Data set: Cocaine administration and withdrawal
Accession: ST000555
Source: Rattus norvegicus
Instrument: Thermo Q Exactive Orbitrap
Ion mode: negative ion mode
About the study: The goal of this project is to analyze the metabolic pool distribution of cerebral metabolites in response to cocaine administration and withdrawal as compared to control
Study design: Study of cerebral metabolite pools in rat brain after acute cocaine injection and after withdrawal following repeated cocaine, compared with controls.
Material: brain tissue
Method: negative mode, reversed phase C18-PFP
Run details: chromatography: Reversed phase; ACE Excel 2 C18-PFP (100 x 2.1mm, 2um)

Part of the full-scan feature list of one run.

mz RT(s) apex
840.1 310 1.1e4
390.2 310 1.0e4
825.0 310 9.8e3
204.3 310 9.6e3
512.5 310 9.1e3
894.3 310 8.8e3
814.3 310 8.6e3
650.4 310 8.2e3
421.2 310 8.1e3
294.2 310 7.7e3
206.9 310 7.5e3
169.1 310 6.7e3
779.6 310 5.9e3
428.9 310 3.0e4
385.3 310 2.1e4
381.3 310 1.6e4
707.4 310 1.3e4
849.3 310 1.1e4
766.7 310 1.1e4
800.3 310 9.1e3
459.4 310 8.7e3
880.9 310 7.6e3
791.6 310 7.1e3
863.8 310 6.9e3
808.5 310 6.8e3
380.2 310 6.0e3
615.6 310 5.8e3
705.2 311 3.3e4
727.1 311 1.8e4
946.2 311 1.8e4
407.2 311 1.2e4
595.5 311 9.4e3
181.0 311 8.0e3
640.4 311 7.8e3
748.9 311 7.1e3
437.7 311 7.0e3
763.2 311 7.0e3
417.1 311 3.3e4
263.2 311 2.3e4
291.2 311 1.8e4
264.4 311 8.7e3
473.3 311 8.5e3
645.4 311 8.4e3
787.5 311 7.3e3
916.3 311 6.2e3
574.6 311 5.9e3
285.3 311 3.3e4
370.3 311 2.3e4
952.3 311 1.8e4
353.3 311 1.5e4
824.3 311 1.3e4
770.9 311 1.3e4
167.0 311 1.2e4
343.3 311 1.1e4
262.2 311 1.1e4
289.1 311 9.8e3
360.3 311 8.7e3
810.2 311 8.7e3
962.6 311 8.7e3
842.3 311 8.0e3
322.4 311 7.6e3
145.0 311 6.9e3
709.7 311 5.9e3
387.0 312 2.7e4
541.4 312 1.4e4
395.4 312 1.2e4
966.1 312 9.5e3
671.5 312 9.3e3
613.1 312 9.2e3
865.9 312 9.0e3
743.1 312 8.7e3
917.5 312 8.5e3
942.2 312 7.0e3
510.4 312 6.1e3
165.0 312 6.0e3
277.3 312 3.2e4
387.2 312 2.5e4
925.8 312 2.2e4
938.9 312 1.9e4
803.4 312 1.2e4
873.7 312 1.1e4
811.0 312 1.1e4
757.2 312 9.9e3
198.3 312 8.9e3
959.8 312 8.7e3
418.4 312 8.0e3
801.1 312 7.9e3
710.4 312 7.5e3
477.2 312 6.6e3
523.4 312 6.0e3
903.1 313 2.1e4
806.2 313 1.5e4
672.3 313 1.4e4
388.2 313 1.3e4
315.1 313 1.2e4
791.0 313 1.1e4
695.2 313 9.8e3
872.4 313 9.8e3
440.2 313 9.5e3
394.3 313 9.4e3
909.0 313 8.8e3
905.9 313 8.5e3
401.9 313 8.4e3
197.2 313 8.0e3
839.2 313 7.3e3
675.8 313 5.8e3
688.6 313 3.9e4
403.3 313 3.3e4
371.2 313 2.7e4
329.4 313 1.6e4
306.2 313 1.6e4
535.8 313 1.5e4
414.5 313 1.4e4
843.0 313 1.2e4
455.3 313 1.2e4
456.3 313 1.0e4
433.3 313 1.0e4
411.3 313 9.5e3
987.0 313 9.3e3
490.1 313 9.1e3
505.3 313 8.9e3
625.0 313 8.2e3
410.3 313 7.9e3
742.5 313 7.7e3
911.5 313 7.3e3
420.3 313 6.6e3
219.2 313 6.5e3
870.2 313 2.3e4
457.4 313 2.1e4
284.3 313 2.1e4
380.7 313 1.9e4
680.2 313 1.9e4
580.1 313 1.7e4
307.1 313 1.4e4
285.6 313 1.2e4
314.4 313 1.2e4
479.4 313 1.2e4
158.2 313 9.9e3
459.1 313 9.1e3
590.4 313 8.7e3
808.2 313 7.0e3
432.2 313 7.0e3
982.5 313 6.6e3
461.2 314 3.4e4
274.2 314 2.6e4
238.3 314 2.1e4
864.7 314 1.6e4
416.3 314 1.6e4
769.2 314 1.6e4
696.0 314 1.5e4
508.3 314 1.5e4
796.4 314 1.4e4
529.2 314 1.3e4
673.0 314 1.3e4
816.3 314 1.2e4
101.0 314 1.2e4
930.0 314 1.1e4
440.5 314 1.1e4
374.2 314 1.0e4
609.4 314 1.0e4
589.2 314 1.0e4
941.2 314 9.8e3
350.4 314 9.3e3
919.2 314 8.5e3
486.7 314 8.2e3
733.3 314 7.2e3
616.3 314 6.3e3
435.3 314 3.2e4
441.4 314 2.8e4
656.5 314 2.7e4
372.3 314 2.5e4
516.3 314 2.3e4
859.1 314 2.3e4
391.3 314 2.2e4
660.7 314 2.0e4
832.2 314 1.7e4
425.2 314 1.7e4
564.5 314 1.6e4
442.3 314 1.5e4
663.7 314 1.4e4
841.2 314 1.4e4
752.3 314 1.4e4
454.0 314 1.4e4
969.5 314 1.3e4
972.3 314 1.3e4
392.1 314 1.3e4
652.2 314 1.2e4
791.9 314 1.2e4
409.2 314 1.1e4
362.2 314 1.1e4
802.3 314 9.5e3
368.2 314 9.0e3
326.4 314 8.8e3
342.9 314 8.8e3
205.2 314 8.6e3
480.5 314 8.5e3
560.4 314 7.6e3
256.3 314 7.5e3
958.5 314 7.3e3
503.4 314 6.9e3
572.2 314 6.2e3
923.7 314 6.1e3
511.5 314 5.8e3
439.2 315 3.6e4
939.7 315 2.4e4
710.8 315 2.4e4
474.4 315 2.1e4
321.3 315 2.1e4
891.4 315 2.0e4
926.1 315 2.0e4
862.7 315 1.3e4
694.5 315 1.3e4
844.2 315 1.3e4
906.3 315 1.2e4
684.2 315 1.2e4
431.1 315 1.2e4
746.5 315 1.1e4
467.5 315 1.1e4
406.2 315 1.0e4
613.0 315 1.0e4
748.3 315 9.0e3
460.5 315 8.9e3
709.3 315 8.4e3
145.1 315 8.4e3
563.3 315 8.3e3
767.4 315 8.3e3
487.7 315 8.0e3
700.5 315 6.4e3
566.3 315 6.1e3
448.5 315 2.8e4
856.2 315 2.5e4
415.1 315 2.4e4
712.5 315 1.9e4
404.4 315 1.9e4
317.2 315 1.8e4
567.2 315 1.8e4
429.2 315 1.7e4
393.3 315 1.4e4
795.4 315 1.3e4
985.9 315 1.3e4
793.3 315 1.3e4
423.3 315 1.1e4
718.5 315 1.1e4
901.1 315 1.0e4
962.0 315 9.8e3
328.2 315 8.5e3
693.5 315 7.9e3
342.3 315 5.8e3
519.4 316 2.3e4
631.9 316 1.9e4
447.5 316 1.8e4
199.1 316 1.6e4
630.5 316 1.4e4
472.4 316 1.4e4
761.4 316 1.3e4
230.3 316 1.2e4
843.7 316 1.1e4
738.9 316 9.5e3
359.3 316 3.1e4
836.8 316 1.4e4
877.8 316 1.4e4
514.4 316 1.3e4
839.6 316 1.2e4
953.2 316 1.2e4
634.4 316 1.1e4
375.1 316 1.1e4
780.5 316 1.0e4
624.9 316 9.2e3
889.2 316 8.7e3
827.6 316 6.9e3
383.0 316 2.6e4
823.3 316 2.3e4
309.2 316 2.2e4
526.9 316 1.6e4
883.6 316 1.4e4
978.3 316 1.2e4
661.7 316 1.1e4
643.4 316 1.1e4
476.6 316 1.0e4
651.5 316 9.9e3
392.4 316 9.9e3
902.7 316 9.8e3
437.4 316 9.8e3
744.9 316 9.6e3
984.5 316 9.2e3
349.3 316 9.2e3
444.1 316 7.8e3
648.4 316 7.6e3
735.6 316 7.6e3
915.3 316 7.5e3
242.3 316 7.1e3
653.4 316 7.0e3
287.3 317 2.9e4
502.4 317 1.9e4
264.2 317 1.8e4
673.5 317 1.7e4
828.2 317 1.5e4
864.2 317 1.5e4
129.0 317 1.1e4
666.5 317 1.0e4
866.1 317 1.0e4
165.1 317 7.6e3
562.5 317 6.0e3
928.8 317 2.1e4
503.8 317 1.8e4
699.5 317 1.5e4
503.0 317 1.5e4
824.0 317 1.3e4
183.2 317 1.1e4
848.0 317 1.0e4
121.1 317 1.0e4
408.4 317 9.2e3
809.2 317 7.0e3
456.4 317 6.4e3
905.0 317 3.9e4
421.3 317 2.7e4
890.3 317 1.2e4
965.3 317 1.2e4
880.5 317 1.1e4
639.4 317 1.1e4
584.5 317 9.3e3
886.9 317 6.7e3
588.3 317 6.5e3
525.3 317 6.4e3
722.7 317 6.4e3
518.1 318 3.9e4
470.2 318 3.5e4
658.4 318 2.8e4
507.2 318 1.3e4
800.5 318 1.3e4
954.0 318 1.3e4
791.3 318 1.1e4
973.6 318 1.0e4
876.6 318 7.9e3
996.8 318 6.0e3
393.7 318 5.9e3
482.1 318 2.7e4
114.9 318 1.7e4
615.1 318 1.7e4
482.7 318 1.7e4
257.4 318 1.7e4
773.3 318 1.1e4
461.3 318 1.1e4
703.1 318 7.5e3
423.0 318 7.2e3
290.3 318 6.8e3
960.1 319 1.8e4
289.3 319 1.6e4
307.4 319 1.4e4
322.3 319 1.1e4
523.5 319 1.0e4
367.5 319 9.2e3
153.2 319 9.1e3
931.3 319 8.7e3
85.0 319 8.0e3
979.7 319 7.7e3
95.0 319 7.5e3
377.0 319 7.2e3
490.4 319 7.2e3
649.5 319 6.6e3
501.4 319 6.3e3
858.4 319 3.8e4
347.3 319 3.4e4
625.6 319 2.7e4
645.5 319 2.5e4
894.6 319 2.2e4
267.3 319 2.0e4
295.2 319 2.0e4
824.6 319 2.0e4
799.7 319 1.4e4
681.7 319 1.2e4
527.4 319 1.2e4
187.2 319 1.1e4
815.4 319 1.0e4
143.1 319 9.9e3
846.6 319 9.6e3
671.5 319 7.5e3
537.5 319 3.5e4
641.5 319 3.4e4
716.6 319 2.8e4
940.4 319 2.8e4
718.5 319 1.8e4
459.5 319 1.3e4
388.3 319 1.3e4
528.4 319 1.2e4
805.5 320 3.6e4
335.2 320 2.1e4
185.2 320 2.1e4
375.1 320 1.8e4
221.1 320 1.8e4
338.2 320 1.5e4
923.2 320 1.4e4
409.1 320 3.5e4
543.2 320 3.1e4
862.7 320 2.8e4
395.4 320 2.8e4
337.1 320 2.7e4
971.7 320 2.7e4
459.1 320 2.4e4
511.4 320 2.3e4
